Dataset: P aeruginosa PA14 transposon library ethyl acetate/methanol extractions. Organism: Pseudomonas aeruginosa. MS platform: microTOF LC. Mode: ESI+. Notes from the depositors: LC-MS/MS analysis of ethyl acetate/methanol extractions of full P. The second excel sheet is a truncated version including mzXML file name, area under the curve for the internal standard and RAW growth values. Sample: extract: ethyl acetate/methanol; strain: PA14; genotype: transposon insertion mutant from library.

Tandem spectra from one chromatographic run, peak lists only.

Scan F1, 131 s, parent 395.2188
strong (>30%): 70.067 110.071 155.092 217.117 249.098 266.123
medium (5-30%): 86.096 95.059 168.103 176.080 180.121 181.093 183.155 195.073 207.124 221.109 229.161 246.118 248.112 267.120 276.173 296.160 300.156 314.173 318.221 345.175 346.144 363.178

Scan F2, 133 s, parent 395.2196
strong (>30%): 70.065 110.072 155.093 217.119 249.098 266.127
medium (5-30%): 86.096 116.068 120.082 138.069 163.100 178.133 183.152 209.100 211.142 218.123 220.133 221.100 227.120 245.114 264.152 267.127 296.162 300.144 314.167 328.138 345.167 363.181

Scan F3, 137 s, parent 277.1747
strong (>30%): 70.063 86.094 169.132 183.149 211.144
medium (5-30%): 72.077 84.043 87.100 98.061 115.087 118.061 120.078 126.055 130.049 131.046 137.067 142.113 151.122 165.136 181.138 197.128 212.151 227.095 228.178 244.128 250.154 264.206 265.214

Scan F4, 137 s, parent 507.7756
strong (>30%): 110.070 155.090 217.116 233.093 235.122 247.122 302.165 314.175 345.174 346.161 363.184 474.211
medium (5-30%): 70.067 159.086 188.077 191.081 201.119 208.113 226.122 237.120 248.109 266.130 297.130 364.189 447.204 448.265 473.235 491.232

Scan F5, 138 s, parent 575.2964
strong (>30%): 120.082 217.131 234.110 245.129 331.162 428.215
medium (5-30%): 68.048 70.062 106.048 195.108 198.127 213.127 215.140 218.141 226.117 235.106 244.127 251.138 313.147 314.144 323.175 332.169 333.163 342.176 350.201 429.213 447.252 488.063

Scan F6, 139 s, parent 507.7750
strong (>30%): 188.077 217.119 314.171 345.167 363.181
medium (5-30%): 110.070 111.078 155.098 171.147 191.082 192.128 209.106 215.154 218.121 245.102 246.143 266.134 267.126 281.922 312.192 318.149 328.158 328.675 346.154 364.168 377.167 380.193 474.214

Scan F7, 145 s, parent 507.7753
strong (>30%): 155.091 217.115 266.126 314.172 328.172 346.150 363.182 473.224 474.203
medium (5-30%): 135.090 181.094 191.083 192.084 195.113 218.125 220.108 227.115 245.107 246.122 283.111 295.149 296.165 302.162 310.151 315.179 328.695 345.169 422.680

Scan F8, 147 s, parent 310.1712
strong (>30%): 84.080 120.081 147.112 217.135 244.166
medium (5-30%): 70.067 98.059 101.110 104.054 124.085 125.070 129.098 130.082 145.069 151.119 181.117 185.097 199.118 215.122 218.136 224.095 226.150 227.139 229.104 242.981 245.163 272.159 300.174

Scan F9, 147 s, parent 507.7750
strong (>30%): 110.071 181.100 191.082 213.127 217.120 314.170 346.153 363.178 474.212 491.235
medium (5-30%): 101.069 155.090 183.149 195.117 235.120 237.125 245.113 246.124 254.136 266.125 296.161 328.169 345.174 347.164 392.164 445.235 446.211 476.260

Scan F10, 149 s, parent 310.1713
strong (>30%): 70.064 120.079 130.086 147.113 217.134 244.168
medium (5-30%): 71.068 84.079 104.053 121.090 125.067 129.100 181.097 209.131 218.138 226.156 245.165 300.171 301.178

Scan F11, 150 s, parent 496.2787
strong (>30%): 183.150 266.113 351.204
medium (5-30%): 70.060 98.053 116.075 131.075 141.096 144.095 156.085 173.091 184.150 185.160 209.101 211.143 221.137 224.104 229.159 233.098 238.123 267.128 274.132 283.691 286.123 318.180 352.206 360.193 474.216

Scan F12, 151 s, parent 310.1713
strong (>30%): 120.082 147.109 217.134 244.167
medium (5-30%): 70.064 84.078 104.052 121.089 129.099 130.086 148.117 153.100 209.130 210.131 218.133 226.156 227.144 245.164 300.170
weak (<5%): 181.096 201.102

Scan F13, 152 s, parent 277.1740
strong (>30%): 70.062 86.095 125.072 167.082 183.150 195.077 196.060 211.146 212.103
medium (5-30%): 71.072 87.051 124.071 141.104 150.055 151.064 176.013 181.080 184.112 185.117 220.147 221.139 229.156 233.076 239.144 244.162 248.142 263.144 264.140

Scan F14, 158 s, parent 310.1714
strong (>30%): 70.065 147.112 217.132 244.166
medium (5-30%): 85.082 95.059 104.053 105.060 120.082 129.096 130.091 134.054 153.100 154.990 161.072 181.095 209.131 218.127 226.155 286.176 304.111
weak (<5%): 99.091 115.020 159.064 183.145 212.038 227.145 245.149

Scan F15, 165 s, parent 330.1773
strong (>30%): 70.065 120.081 141.102 152.090 169.097 199.118 217.127 270.161 298.161
medium (5-30%): 84.044 85.029 91.032 105.060 109.069 118.082 121.044 123.093 142.107 151.089 153.092 155.121 170.101 172.036 183.108 225.117 245.131 271.164 299.168

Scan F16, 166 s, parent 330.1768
strong (>30%): 70.065 120.081 169.099 217.136 245.129 246.131 270.165 298.156 316.171
medium (5-30%): 72.081 84.044 102.057 118.088 137.067 139.082 141.101 142.105 151.084 152.096 170.096 172.116 183.117 199.117 227.105 228.106 229.118 288.172 299.163

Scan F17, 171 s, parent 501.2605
strong (>30%): 213.086 229.097 230.113 261.122
medium (5-30%): 70.062 120.078 129.069 138.122 147.072 155.076 183.091 184.078 186.102 188.079 204.139 217.128 252.134 266.087 276.120 329.173 337.220 338.228 387.208 390.176 409.193 427.214 458.243 492.169

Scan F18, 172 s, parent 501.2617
strong (>30%): 155.082 183.149 213.088 230.113 233.126 337.226
medium (5-30%): 70.064 120.083 136.075 204.137 211.139 217.133 231.117 234.133 240.167 245.126 252.133 253.130 261.124 262.126 268.160 269.163 301.193 329.187 338.225 365.216 399.200 408.190

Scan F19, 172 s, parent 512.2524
strong (>30%): 136.073 217.133 233.127 359.202
medium (5-30%): 91.053 120.080 138.009 147.047 155.081 198.066 218.131 229.158 230.117 232.094 245.131 261.132 270.136 337.224 365.218 383.694 388.182 405.213 430.241 437.205 439.187 498.240 502.260 506.271

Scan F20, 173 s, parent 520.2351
strong (>30%): 394.194 475.722 476.229
medium (5-30%): 134.069 136.074 244.112 277.127 287.007 289.127 302.147 338.652 357.669 363.661 369.163 375.176 383.157 391.686 392.193 394.684 409.200 427.306 430.183 433.220 454.194 455.695 476.735 511.113 512.210

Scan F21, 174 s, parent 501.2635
strong (>30%): 155.083 183.148 213.089 230.112 337.223
medium (5-30%): 70.064 120.076 204.142 205.137 217.130 218.142 224.139 231.122 233.129 240.165 245.126 252.134 261.122 269.158 301.193 302.150 329.192 338.225 365.219 371.204 387.196 415.198 477.249

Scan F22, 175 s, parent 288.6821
strong (>30%): 70.066 110.071 223.159
medium (5-30%): 83.071 86.096 103.057 116.074 117.072 125.102 146.060 151.118 161.112 162.084 175.058 178.132 188.111 206.130 236.151 251.151 252.144 265.016
weak (<5%): 93.038 111.075 156.087 163.092 179.129 183.144 226.064

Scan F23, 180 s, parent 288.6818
strong (>30%): 110.070 178.132 223.156
medium (5-30%): 70.062 93.044 116.071 123.057 155.095 179.136 194.112 224.154 251.155
weak (<5%): 83.060 95.059

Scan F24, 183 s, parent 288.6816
strong (>30%): 110.071 178.134 223.158
medium (5-30%): 70.066 83.054 84.068 86.093 93.038 110.975 116.073 120.078 159.064 161.104 162.101 172.069 175.067 176.114 179.136 187.055 193.137 195.126 206.128 207.166 221.146 233.130 251.158 252.164 286.187

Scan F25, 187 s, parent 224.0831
strong (>30%): 179.060 207.056
medium (5-30%): 153.048 180.062 181.073 197.075 208.058 224.086
weak (<5%): 128.044

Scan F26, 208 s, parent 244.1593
strong (>30%): 159.069 172.074 184.077 186.047 212.106
medium (5-30%): 103.050 130.062 144.041 146.068 158.064 160.075 162.060 163.051 167.072 173.082 175.066 183.058 188.146 197.080 201.073 208.093 210.105 211.102 217.070

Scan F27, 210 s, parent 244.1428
strong (>30%): 146.060 158.060 159.072 172.075 216.101
medium (5-30%): 110.057 116.057 133.052 135.089 144.072 147.071 161.073 162.056 163.060 173.078 174.060 175.075 183.061 184.077 185.085 196.071 198.095 199.081 200.117 211.102 212.105 217.112 242.155

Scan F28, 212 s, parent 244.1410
strong (>30%): 146.060 158.060 159.070 160.070 162.059 172.077 175.060 184.074 197.082
medium (5-30%): 89.036 152.076 156.095 163.907 168.087 171.067 174.056 176.063 183.081 185.099 186.054 194.085 196.072 198.093 212.112 225.107 242.152

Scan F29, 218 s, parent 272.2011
strong (>30%): 159.071 184.077 270.183 272.199
medium (5-30%): 145.053 160.073 161.079 162.043 168.080 171.066 172.074 173.079 175.058 185.067 186.090 189.065 198.092 199.058 222.941 227.148
weak (<5%): 158.044 188.067

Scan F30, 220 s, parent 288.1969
strong (>30%): 159.065 184.075 270.183 286.180 288.199
medium (5-30%): 146.056 160.072 162.063 168.078 171.066 172.077 174.055 175.065 178.984 181.131 183.073 185.081 186.083 189.074 190.083 198.090 199.090 202.079 212.110 213.097 214.118 216.104 271.181

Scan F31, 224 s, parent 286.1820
strong (>30%): 159.068 184.074 186.085 270.185 286.180
medium (5-30%): 130.069 132.083 146.058 147.063 158.056 160.070 162.055 172.075 175.060 176.063 183.060 187.064 189.074 197.075 198.090 199.108 202.103 226.131 254.070 254.161 271.047 271.184 284.205

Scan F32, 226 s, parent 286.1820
strong (>30%): 159.067 160.072 175.063 184.074 185.082 188.070 198.088 270.187 286.181
medium (5-30%): 129.068 154.055 156.079 158.056 162.055 170.059 172.081 176.071 183.064 186.083 192.048 200.098 202.087 202.967 203.103 214.117 226.112 241.073 268.206

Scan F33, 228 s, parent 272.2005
strong (>30%): 159.066 184.075 270.183 272.199
medium (5-30%): 130.069 154.071 155.077 162.047 168.082 172.077 175.065 185.082 187.098 198.092 200.107 208.075 228.098
weak (<5%): 141.013 146.060 160.074 173.077 183.095 186.120 188.076 194.067 196.071 210.093 228.177

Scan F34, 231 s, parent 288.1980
strong (>30%): 159.068 184.076 270.189 271.186 286.180 288.196
medium (5-30%): 105.027 145.058 146.057 156.054 158.060 160.074 162.055 165.076 172.074 173.082 174.048 175.061 183.076 185.083 186.090 188.072 189.076 198.090 200.113 212.105 254.148 272.189

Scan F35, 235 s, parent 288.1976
strong (>30%): 159.069 175.062 184.075 186.061 198.093 286.182 288.196
medium (5-30%): 123.121 130.070 132.029 134.055 146.061 158.057 160.075 162.056 172.072 176.066 183.068 185.081 189.080 199.091 212.106 214.117 226.122 240.138 241.144 270.183 271.192

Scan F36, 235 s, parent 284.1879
strong (>30%): 147.070 156.079 159.064 160.074 172.079 174.052 175.063 183.065 184.078 185.082 186.063 188.071 189.075 198.095 200.073 212.104
medium (5-30%): 80.010 130.063 133.045 145.053 158.066 168.082 197.090 199.064 201.074 211.102 225.108 244.152

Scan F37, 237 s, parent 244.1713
strong (>30%): 159.067 244.170
medium (5-30%): 172.075 184.076 185.083 186.090 198.092 242.153
weak (<5%): 145.055 160.071 168.080 173.080 175.062 187.088

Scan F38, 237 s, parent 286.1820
strong (>30%): 159.066 184.074 286.181
medium (5-30%): 92.057 118.082 120.043 130.064 132.040 146.061 158.060 160.062 162.056 172.074 174.055 175.066 185.083 186.061 188.070 196.065 198.088 200.076 201.074 203.083 212.093 226.137 241.140 270.188 284.193

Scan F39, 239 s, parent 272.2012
strong (>30%): 159.068 184.076 270.185 272.199
medium (5-30%): 160.074 172.074 175.064 185.083 186.087 198.092
weak (<5%): 162.063 168.079 173.081 199.095

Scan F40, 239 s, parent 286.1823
strong (>30%): 159.067 162.052 286.182
medium (5-30%): 129.075 130.062 143.094 146.055 147.076 154.071 156.079 158.061 160.070 170.093 172.074 174.056 175.059 183.070 184.076 185.080 186.073 188.066 198.088 199.089 200.080 212.103 240.141 270.185 284.190

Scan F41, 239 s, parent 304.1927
strong (>30%): 286.179
medium (5-30%): 131.038 153.952 159.068 167.014 172.077 174.050 175.061 176.071 183.072 184.068 188.071 189.083 198.090 210.084 215.093 226.131 256.166 284.167 287.185 288.185
weak (<5%): 154.071 200.067 256.964

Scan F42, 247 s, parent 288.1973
strong (>30%): 159.066 286.182 288.195
medium (5-30%): 144.040 146.059 158.061 160.070 162.055 172.075 175.062 176.069 184.075 185.082 186.085 188.067 197.081 198.092 199.100
weak (<5%): 130.068 173.077 183.071 187.085 189.070 200.092 201.075 212.112 226.126 240.130

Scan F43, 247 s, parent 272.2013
strong (>30%): 159.068 270.186 272.201
medium (5-30%): 160.073 168.081 172.075 175.061 184.075 185.082 186.089
weak (<5%): 162.052 173.079 198.090 199.093 200.138

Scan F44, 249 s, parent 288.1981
strong (>30%): 159.067 288.197
medium (5-30%): 158.058 160.076 162.055 172.075 174.055 175.064 184.077 185.081 186.085 198.091 286.182
weak (<5%): 130.067 143.072 146.057 147.065 176.071 183.071 187.071 188.070 189.078 197.083 199.095 202.087 212.108 268.174 270.186

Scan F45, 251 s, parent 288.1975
strong (>30%): 159.066 286.181 288.196
medium (5-30%): 158.063 160.071 162.056 172.074 174.060 175.063 176.068 183.068 184.075 185.081 186.082 188.069 189.073 198.090 226.121 270.187
weak (<5%): 146.057 147.068 156.079 163.057 171.072 199.099 210.096 212.103 271.183

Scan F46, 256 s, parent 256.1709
strong (>30%): 159.065 172.077 175.061 184.076 185.080 186.057
medium (5-30%): 116.047 130.062 146.057 147.067 158.060 160.078 161.039 167.080 168.074 169.188 174.056 176.071 187.055 188.068 189.080 197.080 198.093 200.070 201.079 202.084 210.093 256.170

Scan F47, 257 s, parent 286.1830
strong (>30%): 159.067 184.075 198.091 286.180
medium (5-30%): 146.060 158.060 162.054 172.074 174.055 175.061 176.070 183.068 185.083 186.070 188.070 199.096 200.075 212.106 240.139 284.198
weak (<5%): 116.047 120.043 147.070 160.072 173.081 226.125 242.153 254.152

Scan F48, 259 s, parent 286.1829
strong (>30%): 159.068 172.076 184.076 198.090 286.181
medium (5-30%): 146.059 147.063 156.081 158.060 160.072 162.055 174.056 175.063 176.071 183.067 185.081 186.083 188.071 199.095 201.074 212.108
weak (<5%): 173.079 189.076 196.073 226.122 228.135 240.140 268.167

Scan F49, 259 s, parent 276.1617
strong (>30%): 175.063 274.183 276.161
medium (5-30%): 130.062 146.061 147.067 159.067 160.067 172.072 176.062 186.087 188.071 202.085 273.206
weak (<5%): 174.055 189.080 200.102

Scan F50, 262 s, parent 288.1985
strong (>30%): 159.068 286.182 288.198
medium (5-30%): 146.061 162.056 172.075 175.062 183.068 184.075 185.082 188.071 198.091 199.097
weak (<5%): 130.065 132.044 147.064 156.080 158.060 160.072 173.083 176.067 186.079 200.079 202.084 212.109 226.123 240.139

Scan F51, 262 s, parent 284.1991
strong (>30%): 159.067 172.074 175.063 183.066 184.076 185.082 186.058 198.089 212.106
medium (5-30%): 145.048 146.060 156.082 158.062 160.074 162.054 174.053 176.071 188.072 196.073 199.097 200.070 201.075 202.086 226.124 240.142 244.172 268.171 284.200
